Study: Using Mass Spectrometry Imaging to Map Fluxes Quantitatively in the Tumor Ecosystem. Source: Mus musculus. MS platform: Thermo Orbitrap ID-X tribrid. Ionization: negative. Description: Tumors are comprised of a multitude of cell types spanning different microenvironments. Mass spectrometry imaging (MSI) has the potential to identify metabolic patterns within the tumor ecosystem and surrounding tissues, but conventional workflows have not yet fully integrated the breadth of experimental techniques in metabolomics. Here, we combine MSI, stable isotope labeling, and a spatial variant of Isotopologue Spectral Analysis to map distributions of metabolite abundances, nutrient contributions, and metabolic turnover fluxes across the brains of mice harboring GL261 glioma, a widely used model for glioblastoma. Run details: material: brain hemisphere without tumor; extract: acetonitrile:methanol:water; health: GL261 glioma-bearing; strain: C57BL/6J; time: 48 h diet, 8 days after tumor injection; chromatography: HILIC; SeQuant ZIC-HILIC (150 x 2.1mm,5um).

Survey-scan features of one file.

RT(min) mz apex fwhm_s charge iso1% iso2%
1.86 97.029 6.3e3 7 - - -
1.86 145.051 5.8e3 9 - - -
1.86 83.014 5.7e3 11 - - -
1.86 155.035 5.6e3 6 - - -
1.86 171.030 5.6e3 11 - - -
1.86 183.030 5.5e3 7 - - -
1.86 203.093 4.6e3 9 - - -
1.86 177.040 4.2e3 5 - - -
1.86 161.045 4.0e3 7 - - -
1.86 201.040 3.7e3 7 - - -
1.86 127.040 3.4e3 11 - - -
1.86 175.061 3.4e3 7 - - -
1.86 189.040 3.4e3 11 - - -
1.86 189.077 3.4e3 17 - - -
1.86 189.003 3.4e3 7 - - -
1.86 187.061 3.3e3 6 - - -
1.86 157.087 3.0e3 7 - - -
1.86 151.051 2.9e3 11 - - -
1.86 175.097 2.7e3 7 - - -
1.86 171.102 2.7e3 9 - - -
1.86 159.103 2.6e3 6 - - -
1.86 122.025 2.5e3 9 - - -
1.86 199.025 2.5e3 9 - - -
1.86 95.025 2.4e3 11 - - -
1.86 201.077 2.3e3 6 - - -
1.86 137.027 2.2e3 13 - - -
1.86 72.993 2.1e3 6 - - -
1.86 199.097 1.6e3 7 - - -
1.86 231.087 1.3e3 11 - - -
1.89 161.009 1.3e4 5 - - -
1.89 117.019 1.2e4 5 - - -
1.89 77.970 1.1e4 24 - - -
1.89 221.030 8.8e3 11 - - -
1.89 101.998 8.7e3 5 - - -
1.89 102.055 7.4e3 7 - - -
1.89 87.008 7.0e3 15 - - -
1.89 191.020 6.0e3 11 - - -
1.89 163.025 5.7e3 5 - - -
1.89 130.931 5.5e3 11 - - -
1.89 140.986 4.9e3 15 - - -
